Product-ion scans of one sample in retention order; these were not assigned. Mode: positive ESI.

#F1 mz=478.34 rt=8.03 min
m/e, abundance
64.0526, 4
81.0704, 1
478.3372, 100

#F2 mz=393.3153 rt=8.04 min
m/e, abundance
69.0710, 100
83.0866, 58
95.0866, 46
109.1022, 39
157.1021, 56
175.1131, 40
249.1655, 74
291.2124, 57
375.3081, 56
393.3160, 53

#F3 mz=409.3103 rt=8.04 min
m/e, abundance
69.0710, 100
81.0710, 57
83.0866, 37
95.0866, 84
107.0865, 32
109.1022, 64
121.1022, 32
123.1178, 31
135.1177, 32
137.1333, 26

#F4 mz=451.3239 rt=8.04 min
m/e, abundance
81.0710, 21
95.0867, 31
107.0866, 27
133.1023, 41
149.0971, 41
161.0973, 54
189.1287, 22
285.2231, 100
313.1818, 22
451.3209, 25

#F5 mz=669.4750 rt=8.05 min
m/e, abundance
57.0708, 8
81.0708, 10
95.0864, 9
283.2644, 100
284.2679, 21
311.2956, 98
312.2993, 25
317.2101, 41
373.2368, 16
669.4727, 71

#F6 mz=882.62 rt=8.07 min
m/e, abundance
881.6152, 100
882.6190, 96

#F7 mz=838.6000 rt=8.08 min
m/e, abundance
64.0549, 2
838.5951, 100

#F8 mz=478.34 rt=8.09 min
m/e, abundance
477.3352, 100
478.3387, 88

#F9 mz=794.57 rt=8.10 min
m/e, abundance
793.2622, 1
793.5656, 89
794.5688, 100

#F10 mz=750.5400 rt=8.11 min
m/e, abundance
749.5389, 100
750.5424, 100

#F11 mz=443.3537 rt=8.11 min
m/e, abundance
95.0860, 75
107.0859, 77
109.1016, 91
121.1015, 64
149.1326, 75
153.0912, 68
161.1326, 35
175.1484, 37
229.1953, 37
231.2109, 100

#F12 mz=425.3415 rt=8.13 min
m/e, abundance
95.0860, 64
107.0860, 100
109.1016, 88
121.1015, 70
135.1171, 32
149.1327, 65
153.0912, 63
161.1326, 34
175.1484, 36
231.2109, 69

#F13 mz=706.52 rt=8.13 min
m/e, abundance
705.5128, 100
706.5163, 82

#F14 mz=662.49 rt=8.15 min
m/e, abundance
661.4863, 100
662.4897, 73

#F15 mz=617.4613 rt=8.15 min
m/e, abundance
617.4610, 100

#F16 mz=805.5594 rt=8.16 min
m/e, abundance
351.2140, 10
477.3337, 100
478.3375, 22
805.5583, 63

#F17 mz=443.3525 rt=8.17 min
m/e, abundance
95.0861, 100
107.0859, 53
109.1016, 99
121.1016, 72
123.1171, 56
135.1173, 41
147.1171, 36
149.1328, 45
161.1328, 45
231.2112, 52

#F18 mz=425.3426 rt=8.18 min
m/e, abundance
81.0704, 50
95.0859, 100
107.0858, 62
109.1015, 90
121.1013, 76
123.1170, 47
135.1169, 43
147.1168, 35
149.1325, 36
161.1324, 35

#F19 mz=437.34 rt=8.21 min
m/e, abundance
89.0602, 30
95.0860, 58
99.0445, 30
109.1016, 38
121.1015, 40
133.1012, 29
159.1169, 27
213.1273, 25
419.3315, 41
437.3417, 100

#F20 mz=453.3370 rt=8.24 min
m/e, abundance
69.0705, 37
81.0704, 46
95.0859, 74
107.0858, 44
109.1014, 58
121.1015, 49
133.1012, 43
159.1168, 37
269.1899, 73
453.3346, 100

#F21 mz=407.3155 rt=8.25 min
m/e, abundance
81.0702, 7
93.0703, 21
95.0858, 9
107.0858, 43
109.1015, 9
121.0650, 12
133.1012, 53
135.1168, 23
161.0959, 52
179.1065, 100

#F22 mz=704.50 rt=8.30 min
m/e, abundance
419.2253, 4
420.2287, 1
704.5000, 100

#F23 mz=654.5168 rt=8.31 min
m/e, abundance
89.0604, 15
133.0862, 4
311.2950, 100
312.2984, 12

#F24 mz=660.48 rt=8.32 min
m/e, abundance
375.1992, 3
376.2035, 1
660.4758, 100

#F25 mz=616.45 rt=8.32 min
m/e, abundance
63.9195, 4
331.1736, 4
616.4495, 100

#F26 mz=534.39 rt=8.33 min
m/e, abundance
117.0339, 3
145.0286, 43
146.0320, 6
177.0549, 100
178.0582, 17

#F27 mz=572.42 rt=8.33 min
m/e, abundance
287.1468, 4
572.4221, 100

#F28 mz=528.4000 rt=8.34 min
m/e, abundance
64.0440, 2
243.1202, 3
528.3959, 100

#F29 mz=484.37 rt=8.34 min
m/e, abundance
95.0860, 1
173.0964, 1
199.0945, 1
213.1284, 1
215.1435, 1
484.3695, 100

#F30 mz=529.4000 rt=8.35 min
m/e, abundance
97.1017, 1
243.1200, 1
529.4031, 100

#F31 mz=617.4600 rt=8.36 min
m/e, abundance
69.0705, 1
81.0704, 1
93.0702, 1
95.0860, 1
107.0860, 1
109.1016, 1
121.1016, 1
149.1328, 1
177.0546, 1
617.4580, 100

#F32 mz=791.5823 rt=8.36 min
m/e, abundance
337.2345, 4
477.3334, 100
478.3369, 18
791.5734, 77

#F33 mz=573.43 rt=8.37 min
m/e, abundance
81.0704, 1
95.0861, 1
121.1015, 1
287.1466, 1
573.4312, 100

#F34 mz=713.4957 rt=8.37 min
m/e, abundance
203.1044, 1
317.2087, 14
318.2122, 1
331.1884, 1
359.2191, 21
360.2227, 2
433.2563, 1
519.3289, 1
613.4100, 1
713.4960, 100

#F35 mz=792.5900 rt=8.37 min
m/e, abundance
337.2344, 5
477.3337, 100
478.3371, 48
479.3384, 5
792.5782, 54

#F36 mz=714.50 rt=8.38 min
m/e, abundance
89.0601, 2
203.1039, 2
275.1255, 2
317.2084, 24
318.2121, 7
331.1897, 2
359.2191, 34
360.2227, 9
629.4019, 2
714.4993, 100

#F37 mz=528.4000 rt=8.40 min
m/e, abundance
64.0450, 3
89.0604, 1
95.0861, 1
243.1205, 3
528.3954, 100

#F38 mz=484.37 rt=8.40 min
m/e, abundance
81.0703, 1
89.0604, 2
95.0860, 2
109.1016, 1
199.0945, 2
217.1590, 2
405.3162, 2
406.3186, 1
484.3692, 100

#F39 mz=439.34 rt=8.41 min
m/e, abundance
69.0705, 7
81.0703, 9
95.0859, 22
107.0858, 10
109.1016, 15
121.1012, 11
123.1169, 7
133.1015, 7
173.1328, 6
439.3397, 100

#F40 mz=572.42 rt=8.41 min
m/e, abundance
89.0602, 1
95.0858, 1
109.1014, 1
287.1459, 4
572.4213, 100

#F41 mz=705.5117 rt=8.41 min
m/e, abundance
64.2703, 3
81.0704, 1
705.5112, 100

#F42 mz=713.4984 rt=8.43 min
m/e, abundance
63.9161, 8
87.0927, 2
95.0864, 2
317.2100, 27
318.2134, 3
331.1908, 2
359.2206, 39
360.2253, 5
377.2689, 1
713.4990, 100

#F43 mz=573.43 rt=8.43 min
m/e, abundance
69.0707, 1
81.0708, 1
95.0864, 1
109.1018, 1
121.1020, 1
573.4345, 100

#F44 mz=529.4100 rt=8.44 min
m/e, abundance
81.0709, 1
93.0707, 1
95.0866, 1
529.4095, 100

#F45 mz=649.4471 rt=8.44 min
m/e, abundance
64.0451, 26
67.0551, 7
81.0708, 13
93.0707, 10
95.0865, 15
311.2958, 7
315.1946, 56
335.2599, 8
371.2213, 13
649.4521, 100

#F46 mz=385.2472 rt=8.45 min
m/e, abundance
57.0707, 4
71.0863, 5
77.0176, 2
102.0127, 41
118.9737, 6
160.9955, 79
231.0992, 3
273.1210, 100
274.1236, 9
385.2463, 29

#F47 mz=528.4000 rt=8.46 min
m/e, abundance
67.0551, 2
79.0550, 2
81.0707, 3
89.0607, 2
93.0705, 3
95.0862, 3
107.0862, 2
121.1016, 2
243.1213, 3
528.3973, 100

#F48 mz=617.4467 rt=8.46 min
m/e, abundance
69.0708, 3
81.0706, 2
83.0862, 2
145.0290, 25
177.0553, 100
178.0589, 4

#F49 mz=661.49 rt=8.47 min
m/e, abundance
57.0706, 1
71.0862, 1
81.0705, 1
89.0602, 2
133.0863, 1
661.4855, 100

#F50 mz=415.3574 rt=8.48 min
m/e, abundance
57.0706, 51
69.0705, 40
71.0861, 51
81.0704, 98
95.0859, 100
97.1015, 55
109.1016, 54
175.1116, 64
397.3473, 61
415.3575, 60

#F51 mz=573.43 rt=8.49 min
m/e, abundance
81.0704, 1
95.0862, 1
105.0702, 1
573.4324, 100

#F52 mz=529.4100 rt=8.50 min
m/e, abundance
67.0549, 1
79.0547, 1
81.0704, 1
89.0602, 1
93.0704, 1
95.0859, 1
109.1018, 1
529.4066, 100

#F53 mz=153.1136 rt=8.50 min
m/e, abundance
70.0657, 19
85.0765, 18
95.0608, 21
109.0763, 11
110.0716, 26
111.0800, 14
111.0919, 29
112.0873, 70
136.0870, 39
153.1134, 100

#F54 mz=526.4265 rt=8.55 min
m/e, abundance
57.0705, 3
58.0659, 100
59.0611, 6
59.0690, 3
63.9425, 12
71.0861, 2
85.1015, 2
89.0602, 14
133.0859, 5

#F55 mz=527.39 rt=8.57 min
m/e, abundance
57.0706, 2
58.0659, 47
59.0612, 8
59.0691, 2
60.0816, 5
64.0480, 4
64.0516, 2
89.0603, 7
133.0864, 2
527.3926, 100

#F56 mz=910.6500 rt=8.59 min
m/e, abundance
909.6493, 99
910.6523, 100

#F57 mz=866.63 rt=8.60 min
m/e, abundance
865.6226, 100
866.6262, 100

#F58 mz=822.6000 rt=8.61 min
m/e, abundance
821.5966, 100
822.6000, 97

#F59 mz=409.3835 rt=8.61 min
m/e, abundance
81.0705, 41
95.0861, 100
107.0860, 42
109.1017, 96
121.1015, 70
123.1171, 53
135.1170, 55
149.1327, 67
163.1483, 41
191.1797, 48

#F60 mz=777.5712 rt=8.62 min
m/e, abundance
777.5710, 100

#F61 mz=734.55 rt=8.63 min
m/e, abundance
733.5442, 100
734.5476, 78

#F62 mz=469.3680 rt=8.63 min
m/e, abundance
95.0861, 8
109.1015, 4
119.0859, 7
121.1015, 4
123.0807, 4
133.1015, 8
189.1640, 19
217.1590, 100
218.1622, 10
219.1748, 7

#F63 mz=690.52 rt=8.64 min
m/e, abundance
65.9204, 1
690.5209, 100

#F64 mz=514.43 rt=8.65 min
m/e, abundance
64.0719, 10
64.0755, 4
95.0861, 4
133.1016, 2
189.1643, 6
217.1589, 100
218.1625, 14
219.1746, 5

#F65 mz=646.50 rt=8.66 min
m/e, abundance
645.4918, 100
646.4953, 72

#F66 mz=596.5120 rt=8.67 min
m/e, abundance
57.0708, 32
69.0707, 4
71.0864, 29
73.0655, 7
83.0863, 5
85.1019, 21
87.0449, 4
89.0605, 100
97.1018, 5
133.0864, 26

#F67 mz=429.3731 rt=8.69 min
m/e, abundance
57.0705, 61
69.0704, 69
71.0861, 53
81.0703, 100
83.0859, 50
95.0858, 94
109.1013, 53
175.1115, 68
411.3619, 59
429.3724, 58

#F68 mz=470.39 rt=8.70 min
m/e, abundance
95.0861, 1
121.1018, 1
147.1170, 1
217.1586, 2
470.3904, 100

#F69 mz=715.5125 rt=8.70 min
m/e, abundance
89.0605, 1
203.1053, 1
317.2091, 10
318.2131, 1
331.1897, 1
359.2195, 17
360.2230, 2
433.2575, 1
615.4260, 1
715.5128, 100

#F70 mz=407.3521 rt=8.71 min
m/e, abundance
57.0706, 23
69.0705, 27
71.0861, 18
81.0703, 22
83.0860, 26
95.0859, 28
97.1015, 14
99.0444, 98
109.1014, 14
125.0598, 100

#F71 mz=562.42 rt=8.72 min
m/e, abundance
117.0338, 4
145.0285, 39
146.0318, 5
177.0547, 100
178.0582, 14

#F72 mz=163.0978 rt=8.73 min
m/e, abundance
54.0346, 78
81.0452, 65
95.0608, 12
113.9638, 8
121.0639, 7
121.0761, 7
122.0715, 92
123.0792, 6
136.0869, 45
163.0977, 100

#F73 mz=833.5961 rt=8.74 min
m/e, abundance
64.0048, 7
71.0867, 5
85.1023, 4
89.0609, 11
311.2970, 100
312.3003, 25
379.2486, 17
477.3379, 93
478.3411, 16
833.5975, 60

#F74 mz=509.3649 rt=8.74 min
m/e, abundance
57.0711, 10
65.9276, 1
71.0867, 9
81.0711, 1
85.1025, 6
89.0609, 34
90.0645, 1
97.1025, 1
133.0871, 7
509.3646, 100

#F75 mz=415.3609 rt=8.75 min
m/e, abundance
57.0710, 10
69.0711, 5
71.0867, 7
95.0867, 4
135.0816, 5
151.0765, 100
152.0797, 7
177.0924, 25
191.1081, 35
205.1239, 14

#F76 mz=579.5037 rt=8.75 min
m/e, abundance
57.0710, 45
67.0554, 41
69.0710, 54
71.0867, 36
81.0710, 73
83.0867, 43
89.0609, 100
95.0867, 64
97.1023, 42
109.1023, 38

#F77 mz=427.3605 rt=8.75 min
m/e, abundance
81.0711, 34
95.0867, 95
97.1023, 30
107.0867, 44
109.1024, 100
121.1023, 67
123.1179, 29
135.1180, 41
149.1337, 48
205.1967, 28

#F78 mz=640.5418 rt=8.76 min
m/e, abundance
57.0710, 33
69.0710, 5
71.0867, 29
73.0659, 6
83.0866, 5
85.1023, 20
87.0453, 5
89.0608, 100
97.1021, 7
133.0871, 24

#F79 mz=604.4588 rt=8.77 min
m/e, abundance
57.0707, 2
64.0504, 23
69.0706, 3
81.0706, 6
95.0861, 2
107.0860, 3
109.1017, 5
145.0287, 26
177.0550, 100
178.0587, 8

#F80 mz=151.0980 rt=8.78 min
m/e, abundance
67.0297, 7
68.0502, 16
69.0454, 14
83.0610, 8
109.0765, 17
110.0717, 52
111.0795, 69
124.0872, 15
134.0714, 13
151.0978, 100

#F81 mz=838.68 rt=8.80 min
m/e, abundance
85.0767, 1
121.1019, 1
553.4081, 4
554.4139, 2
838.6867, 100

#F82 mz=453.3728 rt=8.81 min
m/e, abundance
69.0705, 32
81.0704, 32
95.0859, 73
97.1015, 38
107.0858, 32
109.1015, 54
121.1012, 34
133.1012, 31
189.1638, 47
203.1793, 100

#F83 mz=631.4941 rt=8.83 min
m/e, abundance
67.0549, 51
71.0862, 61
81.0704, 83
93.0703, 63
95.0859, 71
99.0809, 41
107.0860, 51
121.1015, 46
135.1169, 57
179.1430, 100

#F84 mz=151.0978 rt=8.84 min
m/e, abundance
67.0297, 9
68.0501, 15
69.0453, 14
83.0609, 11
109.0765, 18
110.0716, 53
111.0795, 72
124.0871, 19
134.0713, 13
151.0977, 100

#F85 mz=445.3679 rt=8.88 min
m/e, abundance
57.0706, 51
69.0705, 82
71.0861, 43
81.0704, 54
83.0860, 67
95.0860, 50
97.1015, 44
107.0860, 29
109.1014, 31
139.0754, 100

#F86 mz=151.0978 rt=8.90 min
m/e, abundance
68.0501, 13
69.0453, 15
83.0609, 11
109.0765, 18
110.0716, 53
111.0795, 67
122.0714, 7
124.0871, 19
134.0713, 14
151.0977, 100

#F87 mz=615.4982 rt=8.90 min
m/e, abundance
67.0548, 68
69.0705, 67
81.0704, 96
89.0602, 83
93.0702, 66
95.0859, 100
121.1013, 63
133.1011, 68
147.1167, 76
259.2057, 70

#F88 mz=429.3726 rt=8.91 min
m/e, abundance
57.0706, 20
71.0861, 16
85.1015, 9
95.0859, 8
149.0962, 10
163.1115, 16
165.0910, 100
177.0910, 11
191.1067, 16
205.1223, 12

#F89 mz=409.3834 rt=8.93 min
m/e, abundance
81.0704, 57
95.0860, 100
109.1015, 84
121.1014, 48
123.1170, 56
135.1169, 52
137.1325, 44
149.1325, 48
163.1482, 50
203.1794, 53

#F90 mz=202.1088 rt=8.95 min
m/e, abundance
79.0296, 5
93.0450, 7
120.0558, 16
121.0640, 5
134.0712, 5
161.0821, 100
162.0889, 6
175.0980, 4
179.0928, 6
202.1087, 19

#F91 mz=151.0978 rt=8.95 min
m/e, abundance
68.0501, 12
69.0454, 10
83.0609, 11
109.0764, 18
110.0716, 53
110.0835, 7
111.0795, 74
124.0871, 18
134.0714, 13
151.0977, 100

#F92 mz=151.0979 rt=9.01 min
m/e, abundance
67.0297, 8
68.0501, 11
69.0453, 10
83.0609, 10
109.0764, 19
110.0716, 52
111.0794, 68
124.0870, 18
134.0713, 13
151.0977, 100

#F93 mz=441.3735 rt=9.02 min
m/e, abundance
81.0704, 31
93.0702, 21
95.0859, 54
97.1017, 21
107.0858, 33
109.1014, 100
121.1013, 54
123.1170, 29
133.1012, 23
135.1167, 30

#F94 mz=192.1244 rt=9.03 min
m/e, abundance
109.0762, 33
110.0715, 42
134.0713, 22
136.0867, 17
149.0820, 49
150.1023, 34
151.0977, 46
152.1053, 17
175.0978, 38
192.1240, 100

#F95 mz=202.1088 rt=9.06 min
m/e, abundance
79.0296, 5
93.0452, 6
120.0558, 18
121.0640, 4
134.0714, 4
161.0821, 100
162.0886, 6
175.0977, 4
179.0926, 6
202.1086, 17

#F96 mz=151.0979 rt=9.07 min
m/e, abundance
68.0501, 12
69.0453, 8
83.0608, 11
84.0561, 8
109.0764, 19
110.0716, 50
111.0794, 71
124.0870, 17
134.0712, 12
151.0977, 100

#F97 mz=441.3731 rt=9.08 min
m/e, abundance
69.0705, 30
81.0704, 35
95.0859, 85
97.1015, 41
107.0858, 39
109.1015, 100
121.1014, 53
123.1170, 36
135.1169, 42
149.1325, 31

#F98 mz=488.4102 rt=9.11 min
m/e, abundance
57.0707, 8
58.0659, 44
59.0611, 100
60.0815, 14
63.9602, 5
63.9639, 11
71.0863, 6
151.0756, 9
167.0704, 30
193.0865, 5

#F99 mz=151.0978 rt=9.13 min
m/e, abundance
67.0297, 8
68.0501, 11
69.0453, 9
83.0609, 10
109.0764, 16
110.0716, 51
111.0794, 71
124.0870, 16
134.0712, 12
151.0976, 100

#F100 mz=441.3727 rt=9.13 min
m/e, abundance
69.0705, 24
81.0704, 25
83.0860, 19
95.0859, 74
97.1016, 29
107.0858, 38
109.1015, 100
121.1013, 40
123.1170, 32
135.1169, 29

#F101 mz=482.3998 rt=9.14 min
m/e, abundance
89.0602, 10
95.0859, 15
109.1015, 13
121.1013, 14
159.1169, 12
173.1325, 11
229.1950, 60
243.2107, 14
465.3730, 12
482.3990, 100

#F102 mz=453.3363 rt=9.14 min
m/e, abundance
95.0859, 10
99.0444, 11
107.0857, 9
199.1481, 21
213.1636, 18
217.1585, 100
218.1617, 11
231.1741, 22
435.3251, 11
453.3356, 64

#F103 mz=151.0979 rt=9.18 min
m/e, abundance
68.0501, 9
69.0453, 11
83.0609, 10
109.0764, 17
110.0716, 49
111.0794, 72
124.0871, 17
134.0712, 11
135.0916, 6
151.0977, 100

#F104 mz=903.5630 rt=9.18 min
m/e, abundance
493.2614, 15
503.2440, 52
504.2482, 15
521.2547, 34
537.2496, 91
538.2564, 100
539.2606, 17
547.2333, 17
565.2443, 55
566.2480, 17

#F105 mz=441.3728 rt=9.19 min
m/e, abundance
69.0704, 36
81.0704, 36
95.0859, 100
97.1015, 64
107.0858, 51
109.1014, 98
121.1013, 62
123.1169, 46
135.1168, 40
149.1323, 36

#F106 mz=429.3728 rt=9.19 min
m/e, abundance
57.0706, 19
71.0861, 14
85.1016, 8
149.0961, 11
163.1115, 16
165.0909, 100
166.0944, 7
177.0909, 13
191.1066, 12
205.1222, 12

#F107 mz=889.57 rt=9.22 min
m/e, abundance
486.2386, 26
504.2473, 33
516.2470, 36
531.2389, 52
532.2420, 100
533.2458, 30
550.2524, 30
559.2336, 28
560.2365, 54
592.2627, 32

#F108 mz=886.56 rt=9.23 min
m/e, abundance
485.2335, 22
503.2442, 41
515.2442, 33
521.2593, 13
531.2391, 100
547.2333, 16
549.2494, 26
559.2339, 52
591.2599, 33
609.2704, 13

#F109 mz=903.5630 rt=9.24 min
m/e, abundance
493.2623, 15
503.2442, 70
504.2478, 20
521.2547, 40
537.2499, 76
538.2567, 100
539.2610, 19
547.2338, 19
565.2446, 63
566.2482, 19

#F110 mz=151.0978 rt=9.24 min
m/e, abundance
67.0297, 8
68.0501, 11
69.0453, 10
83.0608, 10
109.0764, 17
110.0716, 53
111.0794, 72
124.0870, 18
134.0713, 12
151.0976, 100

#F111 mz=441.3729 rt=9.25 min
m/e, abundance
69.0705, 32
81.0704, 32
95.0860, 100
97.1016, 67
107.0859, 51
109.1015, 98
121.1014, 62
123.1168, 42
135.1167, 40
149.1326, 35

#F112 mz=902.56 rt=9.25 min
m/e, abundance
465.2281, 14
493.2620, 17
503.2444, 100
521.2552, 48
537.2499, 87
538.2576, 98
547.2338, 25
565.2447, 91
581.2761, 12
607.2552, 15

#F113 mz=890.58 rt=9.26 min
m/e, abundance
504.2473, 37
505.2513, 32
516.2471, 36
517.2507, 33
531.2394, 35
532.2425, 100
533.2456, 99
560.2372, 49
561.2401, 52
593.2663, 32

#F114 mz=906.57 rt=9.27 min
m/e, abundance
503.2435, 21
504.2474, 48
505.2510, 40
522.2585, 29
523.2614, 24
538.2545, 70
539.2586, 100
540.2629, 61
566.2480, 44
567.2510, 42

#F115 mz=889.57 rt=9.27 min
m/e, abundance
486.2392, 26
504.2477, 35
516.2473, 38
531.2391, 56
532.2424, 100
533.2456, 31
550.2527, 29
559.2336, 29
560.2369, 58
592.2632, 31

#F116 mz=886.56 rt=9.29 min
m/e, abundance
485.2339, 22
503.2445, 38
515.2444, 32
521.2599, 12
531.2394, 100
547.2338, 14
549.2498, 25
559.2341, 52
591.2603, 32
609.2704, 13

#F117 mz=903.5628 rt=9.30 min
m/e, abundance
503.2448, 71
504.2491, 23
521.2555, 41
537.2503, 70
538.2571, 100
539.2618, 21
547.2341, 24
565.2451, 71
566.2487, 24
607.2554, 15

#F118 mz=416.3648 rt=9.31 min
m/e, abundance
57.0707, 3
150.0678, 22
151.0755, 100
152.0810, 10
164.0834, 3
177.0912, 11
191.1069, 24
192.1103, 2
205.1225, 4
416.3652, 6

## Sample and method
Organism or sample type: Euphorbiaceae
Mass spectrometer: Q-Exactive Plus
Preparation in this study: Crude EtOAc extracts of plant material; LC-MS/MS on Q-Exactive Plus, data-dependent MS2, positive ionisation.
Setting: New Caledonia
Material: plant crude extract
Extract: ethyl acetate
Method: Q-Exactive Plus, ddMS2, positive mode
Project: New Caledonian Euphorbiaceae part2
